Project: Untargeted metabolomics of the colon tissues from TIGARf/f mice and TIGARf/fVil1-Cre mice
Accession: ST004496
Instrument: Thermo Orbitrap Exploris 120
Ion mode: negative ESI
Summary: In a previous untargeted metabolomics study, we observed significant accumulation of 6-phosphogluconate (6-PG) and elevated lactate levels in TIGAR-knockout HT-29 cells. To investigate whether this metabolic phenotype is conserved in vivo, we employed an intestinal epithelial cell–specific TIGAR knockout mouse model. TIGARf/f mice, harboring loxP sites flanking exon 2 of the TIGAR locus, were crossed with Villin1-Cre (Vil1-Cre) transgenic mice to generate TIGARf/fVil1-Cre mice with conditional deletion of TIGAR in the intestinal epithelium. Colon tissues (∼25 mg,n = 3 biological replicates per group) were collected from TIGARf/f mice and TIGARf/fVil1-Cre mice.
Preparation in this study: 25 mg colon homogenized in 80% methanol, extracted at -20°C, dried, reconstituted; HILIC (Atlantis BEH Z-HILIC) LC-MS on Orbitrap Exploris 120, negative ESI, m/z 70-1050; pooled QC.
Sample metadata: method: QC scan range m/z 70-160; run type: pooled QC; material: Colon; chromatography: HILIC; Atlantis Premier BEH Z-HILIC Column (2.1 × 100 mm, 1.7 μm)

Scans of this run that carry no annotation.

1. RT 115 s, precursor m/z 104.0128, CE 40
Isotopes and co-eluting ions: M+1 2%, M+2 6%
+++ (> 20 %) at m/z 61.6012 61.9883 104.0130.

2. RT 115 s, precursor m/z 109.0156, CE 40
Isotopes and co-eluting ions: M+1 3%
++ (5–20 %) at m/z 66.0097.
+++ (> 20 %) at m/z 109.0157.

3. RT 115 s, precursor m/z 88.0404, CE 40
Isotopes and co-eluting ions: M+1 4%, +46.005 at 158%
+ (≤ 5 %) at m/z 54.3738 66.7984.
+++ (> 20 %) at m/z 88.0404.

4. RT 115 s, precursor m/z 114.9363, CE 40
++ (5–20 %) at m/z 59.2987 70.4494 76.8944.
+++ (> 20 %) at m/z 114.9359.

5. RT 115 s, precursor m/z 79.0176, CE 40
++ (5–20 %) at m/z 57.7729.
+++ (> 20 %) at m/z 79.0176.

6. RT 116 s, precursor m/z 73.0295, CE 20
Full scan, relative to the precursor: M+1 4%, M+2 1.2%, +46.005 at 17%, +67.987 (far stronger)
+++ (> 20 %) at m/z 56.7282 65.4350 66.5194.

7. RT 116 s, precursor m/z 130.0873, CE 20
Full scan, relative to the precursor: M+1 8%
+++ (> 20 %) at m/z 61.9885 130.0877.

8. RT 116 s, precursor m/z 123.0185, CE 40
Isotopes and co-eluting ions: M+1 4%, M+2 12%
+++ (> 20 %) at m/z 95.1223 123.0192.

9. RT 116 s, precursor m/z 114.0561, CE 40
++ (5–20 %) at m/z 75.5704 77.7146 96.5853.
+++ (> 20 %) at m/z 80.7938 114.0564.

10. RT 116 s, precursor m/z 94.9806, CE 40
+++ (> 20 %) at m/z 76.9699 94.9809.

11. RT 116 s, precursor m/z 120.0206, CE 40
++ (5–20 %) at m/z 66.0099.
+++ (> 20 %) at m/z 61.9884 93.0207.

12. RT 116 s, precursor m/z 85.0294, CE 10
+++ (> 20 %) at m/z 57.9935 85.0300.

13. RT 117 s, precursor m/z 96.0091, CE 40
++ (5–20 %) at m/z 55.6678 82.7818.
+++ (> 20 %) at m/z 69.0094 96.0092.

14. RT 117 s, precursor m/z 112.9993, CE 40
+++ (> 20 %) at m/z 68.9959 112.9994.

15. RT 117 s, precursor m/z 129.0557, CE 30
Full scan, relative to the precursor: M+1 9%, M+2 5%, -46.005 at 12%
+++ (> 20 %) at m/z 62.8979 87.1120 129.0559.

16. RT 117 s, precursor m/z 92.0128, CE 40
+++ (> 20 %) at m/z 53.2273 57.6320 65.0143 66.0098.

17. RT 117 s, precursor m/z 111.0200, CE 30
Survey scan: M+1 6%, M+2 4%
++ (5–20 %) at m/z 59.3714 61.7227.
+++ (> 20 %) at m/z 111.0202.

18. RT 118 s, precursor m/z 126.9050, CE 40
+ (≤ 5 %) at m/z 59.0139 61.9882 87.9379 87.9802.
+++ (> 20 %) at m/z 126.9050.

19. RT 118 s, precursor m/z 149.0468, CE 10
++ (5–20 %) at m/z 105.0733.
+++ (> 20 %) at m/z 61.9884 63.9927 149.0470.

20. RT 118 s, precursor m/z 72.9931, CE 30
++ (5–20 %) at m/z 72.9931.
+++ (> 20 %) at m/z 73.0296.

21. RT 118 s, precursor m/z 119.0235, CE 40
++ (5–20 %) at m/z 54.0618 61.9884 65.0146 94.9805 101.0067.
+++ (> 20 %) at m/z 66.0098 76.9702 92.0130 93.0207.

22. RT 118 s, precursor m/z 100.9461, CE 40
++ (5–20 %) at m/z 72.5702 81.1181.
+++ (> 20 %) at m/z 100.9461.

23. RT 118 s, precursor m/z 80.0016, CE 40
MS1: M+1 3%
++ (5–20 %) at m/z 61.1041 63.7729.
+++ (> 20 %) at m/z 80.0017.

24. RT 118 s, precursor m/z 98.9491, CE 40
+ (≤ 5 %) at m/z 51.6868 60.1002 69.4793 81.6674.
++ (5–20 %) at m/z 59.0140.
+++ (> 20 %) at m/z 98.9491.

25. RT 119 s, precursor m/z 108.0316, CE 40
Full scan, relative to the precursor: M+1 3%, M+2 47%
++ (5–20 %) at m/z 57.0317 60.9836.
+++ (> 20 %) at m/z 66.0098 108.0319.

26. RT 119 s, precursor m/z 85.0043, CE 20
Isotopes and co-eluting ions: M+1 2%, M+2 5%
+++ (> 20 %) at m/z 79.6030.

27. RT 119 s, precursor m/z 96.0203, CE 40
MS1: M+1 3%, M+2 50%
+ (≤ 5 %) at m/z 81.4817 91.8461 94.0492.
+++ (> 20 %) at m/z 96.0204.

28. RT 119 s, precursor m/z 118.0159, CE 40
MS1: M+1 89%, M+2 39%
++ (5–20 %) at m/z 66.0098 100.9265.
+++ (> 20 %) at m/z 90.0098 118.0159.

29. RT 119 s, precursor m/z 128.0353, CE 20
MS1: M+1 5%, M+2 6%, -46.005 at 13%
+ (≤ 5 %) at m/z 62.9538.
+++ (> 20 %) at m/z 128.0355.

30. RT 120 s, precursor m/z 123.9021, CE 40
++ (5–20 %) at m/z 79.9575.
+++ (> 20 %) at m/z 123.9022.

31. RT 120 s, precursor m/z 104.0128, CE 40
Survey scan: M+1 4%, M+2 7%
+ (≤ 5 %) at m/z 61.9887.
+++ (> 20 %) at m/z 104.0127.

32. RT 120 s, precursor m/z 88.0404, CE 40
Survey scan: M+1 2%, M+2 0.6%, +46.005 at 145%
+ (≤ 5 %) at m/z 50.9796 65.5920 77.6242.
+++ (> 20 %) at m/z 88.0405.

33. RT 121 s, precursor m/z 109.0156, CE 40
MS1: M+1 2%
++ (5–20 %) at m/z 66.0099.
+++ (> 20 %) at m/z 109.0156.

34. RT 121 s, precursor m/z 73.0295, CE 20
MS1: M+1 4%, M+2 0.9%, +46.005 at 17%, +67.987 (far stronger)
+++ (> 20 %) at m/z 57.9935.

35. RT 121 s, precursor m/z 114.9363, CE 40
++ (5–20 %) at m/z 56.3934 71.0501 76.3878 89.8104.
+++ (> 20 %) at m/z 114.9361.

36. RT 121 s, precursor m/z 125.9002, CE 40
++ (5–20 %) at m/z 79.0819 97.0665.
+++ (> 20 %) at m/z 125.8997.

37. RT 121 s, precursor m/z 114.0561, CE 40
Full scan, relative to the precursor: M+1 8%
++ (5–20 %) at m/z 50.5604 67.4328 84.2848.
+++ (> 20 %) at m/z 66.7349 114.0562.

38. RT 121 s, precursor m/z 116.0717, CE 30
++ (5–20 %) at m/z 89.0144.
+++ (> 20 %) at m/z 116.0721.

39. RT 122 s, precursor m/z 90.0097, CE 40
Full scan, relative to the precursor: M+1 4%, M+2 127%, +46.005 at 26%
++ (5–20 %) at m/z 50.8447 52.8064 69.5906 79.8628.
+++ (> 20 %) at m/z 90.0099.

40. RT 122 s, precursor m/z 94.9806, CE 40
+++ (> 20 %) at m/z 76.9701 94.9808.

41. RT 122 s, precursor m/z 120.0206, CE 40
++ (5–20 %) at m/z 66.0097.
+++ (> 20 %) at m/z 61.9883 93.0205.

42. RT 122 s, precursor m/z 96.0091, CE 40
++ (5–20 %) at m/z 96.0092.
+++ (> 20 %) at m/z 96.0204.

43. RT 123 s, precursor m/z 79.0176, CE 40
++ (5–20 %) at m/z 58.0214 66.6275 70.7290.
+++ (> 20 %) at m/z 79.0175.

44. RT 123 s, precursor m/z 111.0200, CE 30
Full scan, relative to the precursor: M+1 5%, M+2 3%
++ (5–20 %) at m/z 53.3464 57.7797 67.5924 86.2778.
+++ (> 20 %) at m/z 111.0200.

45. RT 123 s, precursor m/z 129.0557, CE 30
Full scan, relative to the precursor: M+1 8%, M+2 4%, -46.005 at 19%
+++ (> 20 %) at m/z 66.4049 129.0553.

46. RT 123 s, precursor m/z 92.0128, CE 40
+++ (> 20 %) at m/z 50.9712 51.0042 65.0145 66.0099.

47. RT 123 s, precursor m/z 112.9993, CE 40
++ (5–20 %) at m/z 59.0249.
+++ (> 20 %) at m/z 68.9957 112.9996.

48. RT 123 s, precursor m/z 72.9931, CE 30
++ (5–20 %) at m/z 72.9932.
+++ (> 20 %) at m/z 73.0296.

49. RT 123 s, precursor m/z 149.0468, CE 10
+++ (> 20 %) at m/z 61.9886 63.9928 149.0471.

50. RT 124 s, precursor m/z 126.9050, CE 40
+ (≤ 5 %) at m/z 57.0885 59.0140.
+++ (> 20 %) at m/z 126.9052.

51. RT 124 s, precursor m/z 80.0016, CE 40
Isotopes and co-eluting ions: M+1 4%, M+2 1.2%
++ (5–20 %) at m/z 53.0465.
+++ (> 20 %) at m/z 80.0016.
